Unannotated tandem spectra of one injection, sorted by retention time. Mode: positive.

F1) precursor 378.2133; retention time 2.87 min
361.1690 100
360.2421 52
346.2824 22
343.1880 33
342.2463 11
334.3465 7
333.3258 7
319.2417 8
318.2070 23
304.2281 8
296.1134 7
295.1761 7
293.3114 6
276.1629 8
248.1973 12
215.2379 7
201.7881 7
191.1575 8
185.1875 11
171.1635 13
157.0643 38
155.1877 16
153.0693 8
151.0771 8
142.1113 10
141.0165 19
139.1180 8
125.1171 7
123.0798 32
121.0295 7
115.1127 28
113.1056 22
111.1350 12
101.0664 18
99.0865 61
97.1041 30

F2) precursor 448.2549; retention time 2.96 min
432.0797 5
431.2403 100
430.3326 32
429.4381 7
413.2029 44
412.2581 5
397.1678 8
388.3649 6
385.1092 6
381.2575 9
371.2472 16
341.2314 5
326.3716 17
325.2892 10
318.1838 22
301.1048 7
229.0031 5
204.1193 8
187.0967 7
169.0893 25
165.1856 5
157.0776 15
155.1839 6
153.1112 5
141.0691 9
139.1142 5
137.1105 8
125.0863 5
123.0452 19
115.1030 11
113.0211 13
111.0797 10
109.0268 13
101.0893 6
99.0676 14
97.0517 10

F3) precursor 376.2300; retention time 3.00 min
359.1623 100
358.1962 16
344.3438 3
341.1815 40
340.1696 3
331.2878 4
325.2408 6
323.1149 4
316.2058 7
313.2632 5
312.2616 2
301.2137 5
299.1426 8
255.3090 2
246.2730 4
215.1229 3
211.2048 2
203.0937 3
185.1618 2
183.1946 5
181.1849 3
171.1780 4
169.1074 7
157.1658 49
155.1590 2
153.1802 5
143.1674 3
141.1604 5
139.1741 2
127.0169 3
125.1071 6
123.0766 5
113.0514 15
111.1033 7
109.1378 3
99.0418 33

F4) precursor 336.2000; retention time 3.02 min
319.2090 66
318.1756 100
304.0632 9
301.2110 13
300.1605 20
293.1768 5
292.1746 9
290.2347 13
278.2200 8
277.2355 9
276.2665 13
274.2868 5
273.1870 8
269.1187 9
259.1742 6
248.1953 6
245.2811 6
222.1467 7
206.0837 5
204.0786 5
189.1297 11
185.1925 5
179.0667 5
171.1592 11
169.1370 8
164.1525 7
158.9742 10
157.0724 8
143.1358 5
131.0351 20
115.1162 21
113.1224 13
111.1148 10
109.0872 15
101.1225 13
85.0809 7

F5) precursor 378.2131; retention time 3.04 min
361.1910 100
360.3132 81
359.4243 11
346.3080 7
343.2454 24
333.3258 15
332.2429 7
327.1741 17
325.2255 7
318.2531 35
315.2928 7
289.9234 15
288.0943 8
251.1716 7
248.1247 30
231.1657 14
222.1943 6
221.2256 8
169.0678 7
167.0148 7
159.1346 19
157.1000 42
155.1061 10
142.1320 18
141.1554 19
139.1164 9
137.1188 8
129.1054 7
125.0641 13
123.1409 26
115.0459 40
113.1189 22
111.0701 18
109.1179 12
101.1389 17
98.9675 64

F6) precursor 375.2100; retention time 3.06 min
364.8950 52
357.2064 92
343.1627 70
298.3008 57
271.3073 59
270.2433 73
193.1011 52
175.1378 44
166.0223 46
162.9207 48
123.0807 100
113.0601 78
98.1263 41

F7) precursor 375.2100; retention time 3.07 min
358.2276 61
357.1929 100
347.1780 8
345.1717 6
343.1665 19
340.2076 21
339.3432 23
332.9872 6
331.1247 7
330.2165 5
329.2454 17
324.2024 4
322.3491 6
319.0739 6
317.2755 14
315.2594 18
311.2205 5
299.3629 6
298.2071 14
297.0222 5
293.1166 4
291.1280 5
287.0999 9
285.2235 4
277.0345 5
273.2633 5
258.2589 11
227.1934 4
194.0904 4
191.2044 4
175.0471 5
169.1306 6
141.1043 4
137.1458 5
123.1249 6
99.1128 4

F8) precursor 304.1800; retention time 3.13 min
287.1422 100
286.1758 16
269.2108 18
262.1992 2
259.1743 5
253.2260 2
251.2726 2
246.1566 2
245.2318 1
244.2335 4
241.0719 5
229.2581 3
228.1008 2
226.9541 4
215.1363 3
211.2203 1
203.1532 1
199.2306 2
191.1738 1
187.0869 2
185.1889 3
181.1361 2
169.1373 10
167.0929 2
159.1477 3
157.0638 3
151.1761 3
135.1540 2
127.0949 3
115.1472 2
113.0390 7
111.1215 2
109.1176 3
101.1128 4
99.0621 10
95.1268 5

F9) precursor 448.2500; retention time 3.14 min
433.3057 5
432.1655 5
431.2110 100
430.4832 29
429.5091 8
413.1785 36
412.1104 6
403.3071 10
397.2951 5
388.1352 11
385.3431 8
381.2579 8
373.1550 6
371.2775 17
370.2980 5
318.2184 32
229.0903 5
215.1541 5
204.0155 10
187.1731 5
171.0908 6
169.0961 25
157.1044 15
153.1219 5
141.1261 13
139.1314 9
137.1171 8
131.0386 5
125.1590 9
123.0995 17
115.0950 10
113.1272 12
111.0265 9
109.0250 19
99.1117 14
97.1080 14

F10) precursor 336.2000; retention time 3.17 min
319.1584 76
318.1488 100
302.1306 6
301.2732 14
294.2997 10
292.3608 6
290.2899 12
285.2093 14
278.1574 12
277.1745 35
276.2643 7
269.1386 6
262.0966 6
258.1784 9
248.2575 8
220.1899 10
190.8572 6
189.1407 6
179.2004 6
174.9145 8
169.0084 6
157.1626 8
155.1041 11
141.1883 12
139.1315 7
137.0433 7
131.0433 16
124.0834 6
123.1111 27
115.1219 23
113.1065 14
111.0592 17
109.0704 6
101.1278 24
99.1141 24
84.9979 8

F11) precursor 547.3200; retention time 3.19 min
538.7771 9
530.2564 88
529.3493 100
528.6363 38
517.2251 7
515.2619 22
512.3325 22
511.3643 9
503.1758 11
489.2707 17
487.1833 23
471.3296 7
459.2258 19
449.1010 13
447.1952 8
445.3341 8
418.2912 8
417.0906 84
415.2531 7
401.2297 8
385.1664 7
375.1910 7
361.2631 7
357.1621 37
355.8277 7
343.0585 12
341.2270 7
325.2145 8
277.1441 7
269.1681 12
267.1654 7
253.1736 7
237.0589 7
211.0937 12
197.1734 11
181.0990 7

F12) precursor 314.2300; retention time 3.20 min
297.1622 42
296.2156 17
282.2646 4
279.1635 3
278.2253 1
273.2352 1
272.1846 2
270.1758 1
269.2309 4
268.2177 3
256.1224 2
255.1817 100
253.9786 4
251.1123 1
239.1272 2
237.2289 3
226.0860 3
210.1548 1
186.2327 1
184.2166 1
182.1211 1
181.0875 1
171.1804 1
169.0838 5
167.2094 1
144.1306 2
137.1287 1
125.1282 1
123.0891 1
85.0750 22

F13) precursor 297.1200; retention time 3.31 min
280.2266 8
279.1928 100
269.2010 4
265.2329 2
261.2137 13
255.2291 9
253.1733 2
251.1399 20
243.2696 2
239.1632 5
237.1160 12
235.2492 2
233.2630 5
227.1470 2
225.1602 1
223.1938 3
219.2059 3
211.1699 2
209.2246 13
197.1654 2
195.1509 2
191.2234 2
183.1670 4
181.0664 2
169.0812 4
167.1222 2
165.1107 4
155.1513 2
153.1677 3
139.1785 3
137.0384 3
135.1554 2
133.0818 1
125.0712 1
123.1008 6
121.1433 3

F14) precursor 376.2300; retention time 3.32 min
359.1602 100
358.3257 17
357.4122 3
341.1665 44
331.2979 5
325.2772 6
323.0780 4
317.0745 3
316.0981 4
313.0815 4
301.1683 5
299.2021 12
288.2218 2
271.2354 4
246.2052 4
229.0897 4
215.1359 3
209.1609 5
195.1707 3
191.1987 2
171.1848 4
169.1574 7
167.0026 2
157.1129 51
153.0645 3
147.1277 3
141.1206 7
139.1335 4
127.1421 2
125.1427 5
123.0268 7
115.1018 8
113.0642 11
110.9744 7
101.0407 6
99.0306 33

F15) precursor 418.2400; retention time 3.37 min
401.2161 100
400.4291 26
399.4527 8
386.3646 3
383.0947 32
373.2787 6
367.2834 4
358.2435 9
355.1967 7
341.1954 16
337.2242 3
323.2397 3
297.2672 27
296.3515 21
288.2384 3
283.2881 3
267.2436 3
225.1846 3
213.1248 3
195.1723 3
185.2376 4
181.0900 3
171.1413 3
169.0183 5
157.0653 7
155.1429 3
141.1273 5
137.1643 4
135.0758 3
127.1101 4
123.1003 7
112.9935 8
111.1238 4
109.0634 3
99.0592 8
97.0619 8

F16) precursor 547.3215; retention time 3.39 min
547.3231 32
538.8325 6
530.2929 90
529.4305 100
528.6950 49
515.3364 12
512.2503 31
511.2997 10
503.2326 9
501.3441 6
489.2603 13
488.4284 5
487.2159 25
485.2704 5
483.3345 7
473.2250 6
470.2612 7
459.3106 11
448.9514 7
441.3149 5
433.2090 6
418.2052 7
417.1798 43
415.2496 6
374.2200 6
357.1896 10
343.1484 10
321.1363 6
303.1571 6
269.0109 7
267.1174 6
262.2821 5
255.0352 6
228.0733 7
227.1062 16
197.1610 5

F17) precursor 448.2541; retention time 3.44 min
431.2255 100
430.3539 31
429.3530 12
413.1356 34
403.2665 7
397.2235 6
388.1773 6
385.2040 6
381.2812 6
373.3438 4
371.1795 12
318.1640 31
301.1530 7
243.3043 5
204.1329 11
187.0802 6
179.0656 6
171.1471 5
169.1507 25
165.0952 5
157.0702 13
155.0567 5
143.0879 4
141.0981 10
139.0296 5
137.1700 6
127.0442 5
125.1314 7
123.1550 14
115.0214 15
113.0626 11
111.1134 7
109.0940 11
101.1250 6
99.0762 13
97.0829 12

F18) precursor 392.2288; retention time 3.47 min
375.1818 100
374.3198 62
373.4037 13
357.2434 34
356.3613 6
347.2395 5
341.2386 8
334.3483 6
333.1319 6
332.1941 17
329.3550 13
315.1695 10
295.1916 7
280.2585 15
262.2064 9
250.8482 6
245.1257 6
242.9992 6
171.1014 11
169.2195 6
157.0566 37
153.1077 5
148.9532 19
141.0775 9
139.1204 7
137.1135 6
131.1697 6
126.9886 16
124.9812 8
123.0822 8
115.0324 20
113.1510 24
111.1264 9
101.0811 7
99.0371 29
97.0769 19

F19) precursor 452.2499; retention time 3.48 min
452.2522 18
435.2852 38
434.2778 100
433.3089 34
418.3610 12
417.3264 17
416.4538 12
406.2960 10
405.2100 10
396.1498 40
395.1668 18
394.2513 7
393.2237 8
392.3041 18
391.1772 11
389.2488 7
388.2896 27
364.2667 8
363.3472 9
351.1795 10
337.1520 8
331.0909 7
321.2981 9
279.0815 9
251.2119 7
169.1458 7
157.1201 20
141.0805 7
139.1227 7
131.0977 9
123.1455 26
115.0492 14
113.1038 31
111.1209 16
101.1063 8
99.0751 27

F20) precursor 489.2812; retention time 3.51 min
480.8112 60
472.3115 72
471.3104 100
470.3176 9
457.4372 10
454.1660 23
453.1897 16
445.1075 8
444.3118 6
443.4219 12
431.2905 20
429.3658 21
425.3515 11
412.2275 9
401.2783 17
391.1596 10
389.2851 6
385.2650 7
377.1688 7
375.1113 13
367.3161 21
359.1273 19
357.1669 9
347.1431 6
345.3967 6
335.2716 16
299.2061 9
297.0460 7
269.1729 12
267.2014 6
255.1348 9
249.1016 6
223.1852 7
209.1349 12
197.1239 6
169.2033 7

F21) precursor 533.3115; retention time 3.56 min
524.9993 56
517.0880 7
516.3115 85
515.4130 100
514.5902 21
501.2743 23
498.4117 42
497.2857 23
489.3006 10
475.0203 27
473.3124 41
471.3503 8
470.4095 10
469.2844 18
459.3694 9
456.4790 7
445.2545 17
435.1892 13
431.4670 8
429.3944 8
413.3679 7
403.3439 28
402.3182 7
361.2494 7
359.1027 7
343.2316 10
333.3828 7
329.2762 9
325.2391 7
319.2562 10
305.2463 6
287.1100 7
275.1252 9
271.1859 8
255.1304 9
181.1392 7

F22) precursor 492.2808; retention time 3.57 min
492.2874 62
484.9695 7
476.3196 20
475.3741 100
461.3595 6
460.2918 9
458.2082 14
457.3225 11
449.3041 9
447.3504 10
435.2347 16
433.3212 38
432.5304 7
431.3082 7
419.2415 9
405.2008 17
394.9281 10
393.4853 8
392.8090 6
379.2381 15
363.2707 30
362.3900 6
361.3834 6
349.3298 7
335.2645 9
323.1195 10
321.2495 6
307.1752 13
305.2783 8
293.1110 12
279.1366 6
267.1927 6
251.1423 6
236.2748 6
207.0932 7
179.0976 6

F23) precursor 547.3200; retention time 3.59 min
530.8970 5
530.2538 71
529.3922 100
528.7335 39
515.4342 11
512.2836 24
511.3356 8
503.3689 9
489.2280 16
488.1887 6
487.1801 25
473.2422 5
471.3496 11
470.3342 7
459.3238 17
457.2184 7
448.9699 10
447.3016 6
443.2764 5
433.2211 6
429.1515 4
418.2291 16
417.1685 49
405.2525 5
374.1956 5
359.3022 7
357.2236 6
344.3896 5
343.2048 9
303.2548 5
301.1860 6
245.0958 4
241.1542 6
229.1183 5
211.2597 6
197.0620 5

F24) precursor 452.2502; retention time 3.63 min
443.7226 14
435.2948 63
434.4464 100
433.4989 52
418.3222 30
416.3203 9
407.2709 13
405.3799 9
396.1836 40
395.2077 16
394.2913 11
393.3375 16
392.1850 29
391.1964 18
389.2628 14
388.2661 43
387.3068 10
364.3740 10
363.3482 15
321.1419 12
309.2596 9
304.3044 12
247.1645 11
179.2321 11
171.1213 10
157.0528 31
137.0912 11
131.1739 9
123.1095 37
121.1456 9
115.1121 16
113.1519 73
111.1363 23
109.1274 17
101.0336 13
99.0516 64

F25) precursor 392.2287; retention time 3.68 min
375.2039 100
374.3394 72
373.3148 15
357.2398 41
356.3394 8
347.2432 7
346.3110 10
341.2189 13
334.4023 5
332.1842 10
329.2114 11
325.2882 7
304.2174 7
303.2639 5
280.2386 13
279.2230 7
262.2498 7
229.2427 7
219.1409 6
171.0974 10
169.1585 8
167.0165 9
157.0632 26
153.1143 6
150.0429 6
149.1001 18
131.0899 7
127.1012 12
123.1159 16
115.1029 18
113.0677 27
111.0564 13
109.1475 8
101.0516 11
99.0806 31
95.0640 8

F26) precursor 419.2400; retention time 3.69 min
402.2260 42
401.3135 100
400.2406 4
387.3153 5
384.2885 16
383.3219 22
377.0688 3
375.2842 7
373.4086 12
361.0864 14
359.2413 16
345.1509 8
342.2292 3
341.2630 4
337.1281 4
331.3092 4
323.3759 4
321.0755 7
319.1001 6
317.2440 5
315.2409 4
303.2802 5
301.2527 4
298.0656 5
297.2309 4
296.3512 4
293.1720 5
289.0474 4
281.2080 4
275.2549 7
271.0520 4
251.3094 3
235.1579 4
227.1752 4
181.2010 4
123.1301 5

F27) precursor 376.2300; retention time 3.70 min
359.1758 100
358.3336 18
344.1961 59
343.2278 11
341.1352 44
331.2333 7
323.3246 3
316.1852 8
313.2786 4
312.1436 13
311.2731 4
301.2205 5
299.0843 10
273.3405 3
227.2711 2
215.2287 3
213.2232 3
185.1248 4
182.9189 3
171.1445 3
169.1788 9
165.1679 3
157.0386 48
155.1425 3
153.1951 3
141.0874 5
139.0843 3
127.0414 3
125.1414 6
123.1395 7
115.0509 5
113.0877 9
111.0770 6
109.1416 4
101.0480 4
99.0387 35

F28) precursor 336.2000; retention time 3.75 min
318.2341 100
318.2232 98
318.1815 44
313.0771 33
273.3094 32
215.0611 31
170.8324 36
170.0510 35
164.1071 43
123.0807 62
115.0752 46
113.0593 48
101.0597 47
97.0647 55

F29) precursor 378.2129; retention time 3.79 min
361.2382 80
360.2916 100
343.2475 27
331.3509 6
327.3382 6
318.1894 28
316.3939 6
315.1815 7
302.3329 5
301.2290 15
273.2688 5
256.9485 10
248.1161 29
243.2141 5
231.1359 5
221.1171 7
217.1847 8
215.2032 5
187.2065 5
171.1377 6
157.0384 46
155.0754 16
144.0180 7
142.1898 14
141.0837 23
139.0369 5
137.1296 11
123.1228 24
115.1325 46
113.0778 41
111.1504 33
107.1332 6
101.0528 31
100.0361 5
99.0507 70
97.0977 33

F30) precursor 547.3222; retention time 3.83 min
530.3427 68
529.4092 100
528.7581 27
515.3143 9
513.2906 3
512.2853 15
511.3261 8
503.3191 8
501.5035 4
489.3319 9
487.2062 14
473.2278 3
471.3957 4
470.3907 5
459.4050 8
449.1628 8
447.3512 7
418.2566 12
417.2412 40
415.3036 3
385.4361 4
379.1827 4
371.2311 5
361.2614 4
333.2478 3
323.3612 4
303.2702 3
295.1745 3
289.2014 3
285.2975 4
282.9764 4
279.1658 3
277.1458 4
269.1692 3
265.2660 3
123.0348 3

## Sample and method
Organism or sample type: Homo sapiens
Instrument: LTQ Velos ETD
Preparation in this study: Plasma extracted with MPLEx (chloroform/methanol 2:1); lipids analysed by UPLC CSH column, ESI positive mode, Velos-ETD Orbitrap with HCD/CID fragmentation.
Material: blood plasma
Method: LC-MS/MS lipidomics, positive mode
Data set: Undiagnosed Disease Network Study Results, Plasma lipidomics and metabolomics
